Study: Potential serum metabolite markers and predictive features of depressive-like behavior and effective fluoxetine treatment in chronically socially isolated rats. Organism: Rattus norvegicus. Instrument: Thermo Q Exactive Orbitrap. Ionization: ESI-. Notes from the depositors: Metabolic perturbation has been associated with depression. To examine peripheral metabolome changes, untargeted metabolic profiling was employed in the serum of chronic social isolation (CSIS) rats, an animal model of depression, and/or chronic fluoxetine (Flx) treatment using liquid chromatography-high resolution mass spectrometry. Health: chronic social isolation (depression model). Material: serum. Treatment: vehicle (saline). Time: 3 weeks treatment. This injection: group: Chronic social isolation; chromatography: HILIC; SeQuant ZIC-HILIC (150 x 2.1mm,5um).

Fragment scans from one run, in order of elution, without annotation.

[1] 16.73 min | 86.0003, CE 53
mass	rel. int.
51.606	340
54.776	411
86.000	999

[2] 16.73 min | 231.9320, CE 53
mass	rel. int.
75.569	687
79.681	660
91.975	999
125.351	675
175.576	698
184.838	828

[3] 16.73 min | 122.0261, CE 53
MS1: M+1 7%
mass	rel. int.
59.071	742
61.988	999
69.082	658
75.038	665
87.929	739
94.031	968
122.026	948

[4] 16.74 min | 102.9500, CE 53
mass	rel. int.
57.034	365
59.014	999
73.030	341
87.081	282

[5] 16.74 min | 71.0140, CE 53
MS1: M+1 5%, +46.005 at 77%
mass	rel. int.
54.155	292
71.014	999

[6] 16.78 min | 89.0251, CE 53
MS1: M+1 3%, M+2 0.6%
mass	rel. int.
71.014	27
87.009	24
89.025	999

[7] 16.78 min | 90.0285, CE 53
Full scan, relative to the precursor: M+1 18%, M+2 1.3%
mass	rel. int.
73.880	47
83.116	47
87.906	47
90.029	999

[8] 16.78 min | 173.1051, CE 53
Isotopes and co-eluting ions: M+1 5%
mass	rel. int.
74.992	56
76.970	62
131.084	999
154.949	209
156.809	74
173.105	87

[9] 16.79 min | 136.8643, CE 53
mass	rel. int.
63.088	205
65.039	355
93.035	999
136.864	631

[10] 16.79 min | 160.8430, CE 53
mass	rel. int.
50.590	336
56.956	367
58.749	384
59.014	483
63.317	384
69.145	386
73.030	999
73.132	417
89.417	459
120.786	463

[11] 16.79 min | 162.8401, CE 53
mass	rel. int.
57.478	920
77.811	919
78.949	999

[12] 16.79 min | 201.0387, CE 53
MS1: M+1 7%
mass	rel. int.
52.080	125
53.492	152
59.139	127
66.244	164
77.404	129
89.025	999
141.854	159

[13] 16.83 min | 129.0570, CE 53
mass	rel. int.
71.011	863
86.109	850
115.883	897
125.090	999

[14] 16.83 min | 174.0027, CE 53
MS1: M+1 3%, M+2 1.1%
mass	rel. int.
58.982	50
61.988	999
95.979	57
108.075	50

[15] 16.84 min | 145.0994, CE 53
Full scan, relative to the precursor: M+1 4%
mass	rel. int.
52.334	210
76.270	196
112.149	195
129.557	201
145.099	999

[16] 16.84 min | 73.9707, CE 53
mass	rel. int.
65.062	999

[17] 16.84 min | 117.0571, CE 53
mass	rel. int.
73.030	420
99.927	999
104.024	313

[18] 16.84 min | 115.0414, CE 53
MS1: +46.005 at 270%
mass	rel. int.
56.409	695
56.765	723
70.733	700
80.913	999
107.042	861

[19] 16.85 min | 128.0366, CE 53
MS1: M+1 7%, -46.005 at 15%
mass	rel. int.
60.911	616
97.078	752
128.037	999

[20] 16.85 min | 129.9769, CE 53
mass	rel. int.
61.988	999
68.204	341
70.494	321
74.151	319
76.883	412
81.564	336
85.959	394
112.598	412

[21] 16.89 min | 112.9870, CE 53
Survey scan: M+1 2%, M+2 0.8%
mass	rel. int.
50.342	105
59.924	93
68.996	999
70.515	108
75.205	98
102.023	102
103.769	122

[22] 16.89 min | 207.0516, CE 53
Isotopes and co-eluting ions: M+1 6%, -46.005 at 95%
mass	rel. int.
91.976	817
104.034	799
107.900	824
108.979	721
137.084	689
180.976	999

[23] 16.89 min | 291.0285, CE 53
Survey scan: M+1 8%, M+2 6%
mass	rel. int.
79.407	887
118.184	999
263.034	988

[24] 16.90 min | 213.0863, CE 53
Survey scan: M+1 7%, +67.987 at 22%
mass	rel. int.
50.213	156
56.095	179
84.745	182
130.695	208
145.100	999
146.588	191

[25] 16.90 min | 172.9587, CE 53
mass	rel. int.
76.970	150
91.972	82
91.976	139
123.148	63
131.084	493
154.949	999

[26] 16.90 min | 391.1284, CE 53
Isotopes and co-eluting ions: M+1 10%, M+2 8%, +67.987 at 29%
mass	rel. int.
74.938	814
91.972	999
119.934	993
160.076	914

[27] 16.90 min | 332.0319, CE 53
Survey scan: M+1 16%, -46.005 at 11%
mass	rel. int.
52.076	736
78.372	839
79.587	871
83.164	822
85.076	853
87.446	999
113.793	995
115.728	828
122.207	911
157.929	959

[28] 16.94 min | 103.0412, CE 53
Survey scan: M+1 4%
mass	rel. int.
51.009	216
57.034	514
59.014	999
73.030	475
103.041	927

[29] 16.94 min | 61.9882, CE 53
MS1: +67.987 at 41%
mass	rel. int.
61.988	999

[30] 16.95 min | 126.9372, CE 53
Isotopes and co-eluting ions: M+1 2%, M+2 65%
mass	rel. int.
53.363	264
56.937	308
58.631	294
64.462	293
71.437	299
72.634	305
82.947	999
93.403	336
111.199	353

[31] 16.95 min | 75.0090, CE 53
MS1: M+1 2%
mass	rel. int.
52.165	85
58.291	84
61.292	101
64.399	90
64.402	96
65.768	84
67.385	84
69.978	101
70.288	94
75.009	999

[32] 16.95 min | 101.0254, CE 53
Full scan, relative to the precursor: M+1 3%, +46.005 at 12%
mass	rel. int.
53.163	588
54.364	522
59.014	942
59.548	496
66.949	526
73.030	999
82.494	537
85.790	703
94.472	596

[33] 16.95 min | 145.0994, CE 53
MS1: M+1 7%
mass	rel. int.
56.440	999

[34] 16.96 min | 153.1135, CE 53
mass	rel. int.
63.677	399
92.460	432
97.618	442
153.113	999

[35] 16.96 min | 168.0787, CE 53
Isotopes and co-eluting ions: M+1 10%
mass	rel. int.
50.859	523
93.020	645
95.636	638
130.226	695
151.052	621
168.079	999

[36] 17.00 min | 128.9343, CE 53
mass	rel. int.
54.030	889
63.170	917
78.204	800
82.752	884
102.160	999

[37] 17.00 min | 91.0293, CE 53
mass	rel. int.
52.533	201
59.557	194
63.049	184
75.633	181
91.030	999

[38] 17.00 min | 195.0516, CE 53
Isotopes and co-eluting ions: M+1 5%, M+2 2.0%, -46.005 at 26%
mass	rel. int.
51.050	301
65.323	337
69.306	296
75.009	999
75.296	308
77.787	304
81.670	319
87.176	292
93.404	369
94.197	347
106.781	328
118.635	313
132.408	348
195.052	569

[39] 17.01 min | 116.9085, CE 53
mass	rel. int.
69.031	249
73.009	261
99.927	999
111.139	239

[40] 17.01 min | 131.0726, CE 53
mass	rel. int.
81.006	743
83.113	523
85.067	662
87.046	744
131.073	999

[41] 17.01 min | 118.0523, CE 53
mass	rel. int.
51.734	600
61.458	641
61.827	664
65.314	629
66.506	691
74.025	999
80.376	727
85.905	617
89.252	699
91.137	610
100.956	886

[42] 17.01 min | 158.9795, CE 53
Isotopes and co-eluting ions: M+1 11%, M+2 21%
mass	rel. int.
63.063	857
65.913	742
102.990	999
130.985	894
142.129	816

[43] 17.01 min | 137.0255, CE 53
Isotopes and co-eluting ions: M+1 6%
mass	rel. int.
52.001	163
77.014	194
84.116	194
93.036	999
113.010	200
129.157	197
137.026	227

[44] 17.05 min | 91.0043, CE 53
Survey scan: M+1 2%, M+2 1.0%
mass	rel. int.
50.894	905
54.035	845
80.653	999

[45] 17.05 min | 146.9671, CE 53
mass	rel. int.
61.988	999
73.058	32
81.871	42
87.926	48
89.025	64
102.950	65

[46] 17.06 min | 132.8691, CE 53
mass	rel. int.
51.731	164
57.391	165
67.340	161
89.631	225
132.869	999

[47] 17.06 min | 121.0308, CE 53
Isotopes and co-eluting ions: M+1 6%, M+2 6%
mass	rel. int.
63.243	166
68.989	161
69.402	157
93.609	178
121.031	999

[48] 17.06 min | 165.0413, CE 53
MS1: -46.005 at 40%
mass	rel. int.
50.476	751
52.924	832
55.604	869
62.900	881
64.627	937
66.405	927
82.717	999

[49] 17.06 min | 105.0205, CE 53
mass	rel. int.
56.916	815
62.557	793
77.475	841
81.711	828
90.437	999

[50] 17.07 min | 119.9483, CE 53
mass	rel. int.
61.988	999
75.939	124
90.918	96
91.977	153
92.029	111
97.070	118
109.950	105

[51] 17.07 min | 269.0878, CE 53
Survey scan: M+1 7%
mass	rel. int.
57.112	659
57.262	619
96.355	708
99.228	786
178.608	867
180.297	999
